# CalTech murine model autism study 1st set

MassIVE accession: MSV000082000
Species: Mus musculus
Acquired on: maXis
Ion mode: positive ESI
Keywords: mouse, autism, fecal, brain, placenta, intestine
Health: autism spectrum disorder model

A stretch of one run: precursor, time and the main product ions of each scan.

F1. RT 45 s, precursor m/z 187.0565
75.961 10
84.960 16
98.974 100
114.055 13
116.984 21
121.008 10
139.999 15
143.998 10
158.013 15
161.009 22
162.017 11
163.018 20
173.084 12
187.054 78

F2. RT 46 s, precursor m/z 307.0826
76.034 9
84.042 27
130.048 100
131.045 20
140.017 11
142.049 10
177.029 10
199.069 12
211.024 10
231.048 13
235.017 18
276.064 11
289.051 8
307.082 60

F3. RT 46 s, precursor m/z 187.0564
84.959 13
98.974 55
125.100 11
125.985 13
128.020 10
134.995 19
139.999 38
144.982 18
158.011 13
163.008 16
170.943 10
176.023 30
181.007 13
187.055 100

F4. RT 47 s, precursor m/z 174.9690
84.948 20
98.975 77
111.983 27
116.988 31
117.934 23
128.988 28
131.980 31
132.958 99
133.962 48
142.952 32
150.970 100
153.008 21
155.974 91
160.073 28

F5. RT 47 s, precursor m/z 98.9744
97.988 2
98.974 100
99.044 6
99.082 3

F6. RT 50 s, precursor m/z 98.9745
79.984 3
98.975 100

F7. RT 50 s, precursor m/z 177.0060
98.975 100
99.980 7
116.073 6
116.983 21
133.063 9
134.980 9
134.995 11
142.938 6
147.068 6
157.972 6
158.999 22
160.075 41
161.080 10
177.009 32

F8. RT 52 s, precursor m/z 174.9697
98.975 57
111.983 15
132.959 91
133.958 19
142.955 14
146.993 15
150.968 70
155.975 100
157.007 16
157.972 15
159.108 17
165.001 21
168.979 14
174.973 29

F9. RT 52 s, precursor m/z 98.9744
98.058 3
98.975 100
99.039 3

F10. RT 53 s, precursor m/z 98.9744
98.974 100

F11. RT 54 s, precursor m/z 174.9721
128.037 13
132.959 100
146.998 17
149.963 11
150.969 59
155.971 16
156.960 15
158.938 13
158.993 13
159.041 11
160.075 21
160.959 12
163.040 25
172.050 13

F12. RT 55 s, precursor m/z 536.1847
136.060 51
137.045 17
177.104 2
194.008 1
206.023 2
230.005 2
268.032 2
268.102 100
269.098 10
284.095 2
291.073 2
348.167 2
352.125 2
408.002 2

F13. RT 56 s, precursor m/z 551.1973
135.029 3
136.061 28
152.055 100
153.057 10
193.001 3
254.017 3
268.102 52
284.097 51
285.099 7
298.251 3
302.001 3
344.065 4
494.136 4
504.387 3

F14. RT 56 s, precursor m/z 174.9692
111.983 25
116.993 11
131.032 11
132.957 100
133.144 8
138.965 8
142.955 33
150.969 35
155.083 8
155.975 59
156.947 8
156.962 9
160.064 5
160.078 12

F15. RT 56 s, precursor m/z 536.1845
120.079 2
136.061 43
137.045 21
138.070 1
177.101 2
206.997 1
244.048 1
268.056 3
268.103 100
269.061 1
269.105 14
270.107 3
285.004 1
345.248 1

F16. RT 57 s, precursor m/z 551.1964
135.033 3
136.061 33
137.067 5
152.011 3
152.055 100
153.052 4
197.960 3
264.006 3
268.102 56
269.096 4
284.098 41
285.100 3
507.090 3
549.109 3

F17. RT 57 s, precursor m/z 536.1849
136.061 44
137.044 14
138.047 1
268.007 2
268.104 100
269.104 12
270.104 2
271.092 1
295.940 1
461.136 1

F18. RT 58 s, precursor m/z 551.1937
107.903 3
136.033 3
136.061 32
137.041 4
152.055 100
153.056 8
223.067 2
268.002 2
268.103 38
283.035 2
284.034 3
284.097 44
285.088 3
548.202 2

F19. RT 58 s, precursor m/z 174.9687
95.080 12
98.973 46
111.977 21
116.984 11
128.959 13
132.962 48
133.924 18
142.954 11
150.968 100
152.967 12
153.943 14
155.972 41
159.065 11
160.070 17

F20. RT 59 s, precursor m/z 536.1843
136.060 50
136.160 1
137.045 12
138.046 2
152.055 2
268.062 3
268.103 100
269.105 13
270.087 2
283.064 1
284.105 1
299.127 1
442.955 1

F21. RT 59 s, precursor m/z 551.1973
119.036 3
135.029 6
136.038 3
136.062 19
137.063 2
152.056 100
153.053 4
192.989 3
247.938 2
249.097 2
268.104 61
284.099 36
285.104 6
410.476 2

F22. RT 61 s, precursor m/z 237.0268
98.975 32
116.986 20
128.060 10
133.087 12
136.045 10
158.998 27
177.003 100
192.974 11
194.007 12
195.016 38
196.927 14
213.012 19
232.976 16
237.027 30

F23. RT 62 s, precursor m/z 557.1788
136.055 6
152.057 11
159.028 18
205.033 4
227.910 3
266.993 4
268.099 9
286.101 5
290.084 100
290.893 4
291.072 60
292.090 4
324.011 4
396.086 3

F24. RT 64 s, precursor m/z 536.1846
119.035 1
136.061 37
137.044 17
138.048 1
152.055 2
268.103 100
269.103 8

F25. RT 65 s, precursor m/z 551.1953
135.031 2
136.061 21
137.060 2
152.055 100
153.056 7
268.103 51
269.100 5
284.097 46
285.100 7
502.382 1

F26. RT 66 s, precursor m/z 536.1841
119.031 2
136.061 58
137.046 20
152.056 1
268.103 100
269.104 13
270.107 1

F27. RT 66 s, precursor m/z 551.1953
135.031 3
136.061 36
137.060 2
152.055 100
153.057 7
268.103 38
269.106 4
270.105 1
284.099 45
285.099 11

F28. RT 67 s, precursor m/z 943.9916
189.998 7
192.006 5
215.971 5
226.024 11
300.016 7
406.086 5
560.067 6
563.951 5
587.104 5
663.988 6
676.248 7
680.146 7
942.162 6
943.983 100

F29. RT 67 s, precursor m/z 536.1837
119.035 1
136.061 42
137.044 20
268.103 100
269.102 12

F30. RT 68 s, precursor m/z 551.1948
135.029 4
136.061 22
137.043 2
137.064 2
152.055 100
153.056 4
268.103 48
269.103 4
284.097 58
285.100 5
286.103 1

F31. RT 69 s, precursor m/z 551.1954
135.029 3
136.061 22
137.064 2
152.056 100
153.055 5
268.102 40
269.103 3
284.098 53
285.103 5

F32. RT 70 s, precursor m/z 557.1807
136.060 7
152.056 8
154.060 12
159.026 42
241.998 6
268.101 14
285.104 5
289.957 5
290.086 100
291.069 74
292.070 10
323.040 6
425.019 7
532.021 6

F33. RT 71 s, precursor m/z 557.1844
124.851 12
136.058 10
152.053 12
153.054 11
159.026 59
186.048 11
250.021 11
268.106 24
290.086 78
291.068 100
292.069 26
299.071 13
426.023 10
554.854 11

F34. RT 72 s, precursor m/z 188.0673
98.976 38
114.037 7
116.981 9
123.085 9
134.952 10
134.986 8
141.959 16
142.987 8
143.120 7
143.996 10
146.963 8
161.020 8
169.084 9
188.067 100

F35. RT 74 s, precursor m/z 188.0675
95.047 10
98.934 12
98.975 8
127.038 8
129.052 10
140.992 9
143.002 18
153.087 7
159.114 6
159.970 10
162.987 7
163.015 8
170.057 10
188.068 100

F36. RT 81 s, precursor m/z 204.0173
98.975 100
116.987 15
132.956 20
139.997 11
158.972 23
159.000 17
160.973 11
163.018 21
176.985 18
177.004 22
179.045 11
181.031 15
195.020 20
199.010 21

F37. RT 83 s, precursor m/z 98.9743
87.001 3
98.975 100

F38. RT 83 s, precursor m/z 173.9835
84.959 13
99.962 9
109.096 8
111.983 24
113.989 9
128.981 13
132.956 45
142.953 17
146.994 8
149.940 8
150.969 25
155.101 11
155.973 100
173.981 54

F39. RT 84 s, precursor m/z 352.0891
97.030 20
111.996 5
112.049 100
113.030 5
113.053 5
127.008 4
172.067 5
184.059 5
223.037 5
241.052 17
249.023 5
265.061 5
266.926 7
291.139 5

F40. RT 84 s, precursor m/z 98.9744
80.051 3
80.942 1
98.974 100

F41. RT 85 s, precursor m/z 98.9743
88.951 1
98.974 100

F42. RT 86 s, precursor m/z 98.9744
98.974 100
99.002 2
99.045 2

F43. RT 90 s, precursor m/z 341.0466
147.063 11
174.021 29
195.913 10
204.032 12
205.955 12
208.857 11
220.028 63
222.035 19
223.046 16
270.936 10
280.026 11
295.038 35
300.115 10
341.047 100

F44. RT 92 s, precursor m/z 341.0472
105.061 10
146.009 8
178.000 10
194.906 10
198.977 9
205.034 9
220.026 38
222.048 13
223.096 12
233.993 9
275.117 9
295.042 13
319.038 10
341.044 100

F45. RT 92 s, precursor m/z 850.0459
134.031 4
235.978 4
276.972 3
431.956 6
434.940 4
531.825 3
544.954 4
675.977 9
681.919 4
694.005 5
795.799 3
807.998 100
808.997 18
850.044 45

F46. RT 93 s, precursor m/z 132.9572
86.096 49
90.054 39
90.902 24
90.942 20
115.036 24
120.028 40
122.030 30
132.958 100

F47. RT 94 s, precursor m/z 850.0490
232.914 3
299.926 4
319.940 3
359.958 5
523.951 4
543.956 6
563.966 4
675.982 9
689.454 3
695.993 4
739.924 4
807.995 100
809.005 16
850.045 35

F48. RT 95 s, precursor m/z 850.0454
299.931 4
319.928 7
542.084 4
602.382 4
675.978 7
737.593 4
742.754 4
758.783 4
794.934 4
807.997 100
808.993 21
810.013 10
833.954 5
850.049 69

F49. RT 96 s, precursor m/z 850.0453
245.939 6
299.951 5
441.982 4
543.975 5
550.907 4
583.948 4
642.953 4
655.965 5
675.984 7
677.000 4
678.982 5
807.998 100
809.001 30
850.047 39

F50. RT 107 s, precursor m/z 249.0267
100.986 8
102.091 8
136.060 100
137.068 9
138.052 11
158.985 9
186.071 16
188.981 14
202.121 7
204.085 11
207.017 27
225.027 11
230.988 7
231.970 7

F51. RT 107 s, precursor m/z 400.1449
136.063 100
170.902 12
170.966 12
195.029 13
214.135 13
220.174 11
243.029 14
253.978 11
268.098 20
278.055 14
295.884 16
303.027 13
381.044 15
400.145 78

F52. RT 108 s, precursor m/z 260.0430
98.974 58
112.052 17
116.985 36
127.046 17
140.003 53
158.996 33
175.983 20
176.018 18
177.007 92
195.017 100
219.009 18
232.985 21
237.032 30
243.039 25

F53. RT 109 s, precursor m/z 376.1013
98.030 16
113.072 13
136.058 100
173.987 12
178.074 12
194.968 12
244.054 14
250.995 12
263.025 33
279.040 12
285.266 12
354.426 13
374.081 29
376.105 76

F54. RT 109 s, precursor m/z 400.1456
136.058 100
145.049 10
252.115 10
268.079 14
268.100 16
298.001 10
310.026 9
325.094 11
330.969 10
360.428 8
361.153 10
376.886 16
398.099 11
400.143 56

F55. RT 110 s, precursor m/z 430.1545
95.085 5
98.972 6
112.052 10
136.061 100
137.045 33
183.003 6
190.886 6
261.969 6
268.104 19
278.014 5
322.986 5
350.894 6
371.221 7
430.156 87

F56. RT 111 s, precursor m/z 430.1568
136.061 67
137.062 6
143.036 4
144.001 5
157.036 4
171.039 4
252.982 5
268.099 7
299.183 4
301.110 4
341.231 5
383.241 4
402.023 5
430.155 100

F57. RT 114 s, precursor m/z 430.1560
97.026 5
136.061 82
137.044 6
137.065 6
262.882 5
268.105 17
326.009 4
330.948 5
338.989 5
340.042 4
376.918 4
415.164 5
428.036 6
430.155 100

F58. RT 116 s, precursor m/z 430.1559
88.041 6
119.033 7
127.036 9
136.040 8
136.061 77
137.063 9
143.038 7
157.002 6
206.994 5
233.014 5
267.158 5
380.421 6
404.719 5
430.156 100

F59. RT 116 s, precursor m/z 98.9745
97.972 2
98.066 3
98.974 100

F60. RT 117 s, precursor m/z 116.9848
74.931 11
98.974 100
114.021 14
116.984 55

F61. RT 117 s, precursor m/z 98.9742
97.964 2
98.500 2
98.974 100

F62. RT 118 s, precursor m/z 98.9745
97.988 2
98.974 100

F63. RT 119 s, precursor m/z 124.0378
79.037 7
80.048 9
107.069 6
124.038 100

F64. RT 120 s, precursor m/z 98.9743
98.975 100

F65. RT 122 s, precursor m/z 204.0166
98.974 100
119.020 15
134.996 18
144.981 19
158.014 34
158.971 28
162.026 20
162.989 29
164.039 17
176.024 19
177.005 68
181.029 48
194.990 21
195.020 73

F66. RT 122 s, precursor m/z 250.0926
85.049 5
98.971 4
128.981 8
134.062 4
136.060 100
142.985 4
177.008 5
205.191 4
207.017 28
208.007 4
227.942 7
241.944 5
245.946 4
250.091 74

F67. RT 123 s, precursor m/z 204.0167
98.975 100
102.965 11
116.989 11
134.997 16
145.007 14
158.972 22
158.997 23
162.990 23
163.015 11
164.012 11
176.985 16
177.007 43
180.997 22
195.016 37

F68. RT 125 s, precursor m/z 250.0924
91.052 3
98.974 10
116.985 4
119.034 4
135.118 4
136.060 100
137.067 4
161.014 4
171.141 4
179.999 5
186.129 6
189.003 15
207.017 17
250.093 67

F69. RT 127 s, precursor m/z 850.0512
236.961 5
266.922 4
359.945 4
416.973 4
441.995 4
451.955 10
523.964 4
563.953 4
655.975 3
675.971 13
680.856 4
807.997 100
808.987 11
850.056 29

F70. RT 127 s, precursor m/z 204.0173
98.977 30
116.986 23
134.997 7
146.059 32
147.064 9
156.971 8
158.973 16
158.993 27
163.014 7
176.987 23
177.005 29
179.035 8
188.069 100
195.019 18

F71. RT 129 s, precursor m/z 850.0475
221.951 4
245.931 5
268.950 5
357.950 7
543.956 5
675.978 15
676.984 5
691.463 5
695.993 7
807.728 4
807.931 8
808.000 100
809.007 19
850.044 32

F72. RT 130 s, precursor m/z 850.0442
103.960 3
248.913 4
317.942 6
320.912 5
430.934 5
491.977 3
549.801 4
655.988 8
675.995 11
786.251 4
807.999 100
808.986 11
810.005 6
850.049 46

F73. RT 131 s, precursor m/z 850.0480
175.985 4
263.947 3
319.927 4
435.003 4
451.964 4
543.961 6
563.964 5
635.468 4
675.974 9
693.883 3
807.998 100
808.556 3
808.987 11
850.049 50

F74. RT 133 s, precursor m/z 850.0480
209.225 5
246.917 5
290.971 4
339.942 4
543.930 4
545.458 4
563.972 7
675.982 11
693.999 5
796.260 4
807.924 4
807.998 100
809.005 25
850.038 36

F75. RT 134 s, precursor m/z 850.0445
129.054 4
228.915 4
282.939 6
339.945 5
359.946 4
563.967 7
635.972 5
676.000 5
693.972 5
807.767 4
807.918 6
807.999 100
809.001 15
850.045 38

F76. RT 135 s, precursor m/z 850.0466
146.018 3
164.963 4
193.963 4
230.919 4
247.889 3
320.098 4
451.969 4
583.960 7
759.923 4
763.585 4
808.003 100
809.001 28
810.005 7
850.047 30

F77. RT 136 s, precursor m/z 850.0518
299.926 5
366.938 4
440.972 4
471.958 5
479.186 4
480.903 3
500.972 3
543.955 4
572.987 3
655.984 3
675.980 5
808.003 100
809.013 15
811.020 3

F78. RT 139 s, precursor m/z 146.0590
77.022 9
84.960 13
91.054 5
98.975 100
99.973 7
103.046 4
111.043 11
116.987 8
118.062 19
121.009 4
127.955 4
134.997 12
141.012 9
146.061 61

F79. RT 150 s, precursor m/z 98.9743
98.949 2
98.974 100

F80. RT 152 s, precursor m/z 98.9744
98.974 100
99.093 2

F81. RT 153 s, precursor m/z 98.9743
98.974 100

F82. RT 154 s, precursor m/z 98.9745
85.909 4
98.974 100

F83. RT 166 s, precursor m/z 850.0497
175.981 4
236.957 5
319.939 6
410.482 4
451.958 5
501.007 5
543.955 4
625.250 4
655.978 5
675.915 4
675.984 9
808.003 100
809.000 21
850.048 44

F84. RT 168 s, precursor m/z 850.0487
145.048 4
248.926 5
299.927 5
317.939 6
359.954 6
563.968 4
633.080 4
675.974 17
676.984 8
715.073 4
807.996 100
808.995 23
810.020 6
850.045 44

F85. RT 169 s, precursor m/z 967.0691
205.095 6
220.113 6
227.083 10
229.923 9
392.002 7
473.936 6
627.958 7
652.066 6
744.509 7
744.626 6
921.875 8
922.008 100
922.890 6
923.015 19

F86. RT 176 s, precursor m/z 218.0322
98.974 73
116.984 27
133.958 5
134.994 14
151.963 9
157.964 5
158.006 6
158.996 87
160.009 5
177.005 100
182.973 5
194.100 5
195.016 60
196.001 9

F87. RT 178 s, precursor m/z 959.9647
169.059 16
292.067 12
376.111 10
391.186 8
431.890 9
552.317 9
676.948 8
691.990 12
826.002 18
857.968 9
925.742 9
947.589 10
958.003 53
959.968 100

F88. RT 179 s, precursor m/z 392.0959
76.009 3
97.028 10
98.033 3
135.025 3
152.056 100
153.060 10
215.046 3
223.068 3
252.056 4
308.983 3
358.667 3
363.417 3
390.202 3
392.095 17

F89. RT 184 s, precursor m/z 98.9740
74.951 2
77.998 4
86.963 5
87.002 21
88.002 4
91.059 3
97.011 4
98.975 100

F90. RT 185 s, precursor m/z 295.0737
97.028 50
112.049 79
113.049 4
113.071 4
115.085 4
116.894 3
135.031 9
150.968 3
152.055 100
153.041 3
153.060 15
161.073 4
189.061 4
214.131 3

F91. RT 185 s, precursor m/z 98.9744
77.997 8
81.959 5
82.996 3
87.005 10
96.010 12
97.001 6
98.974 100
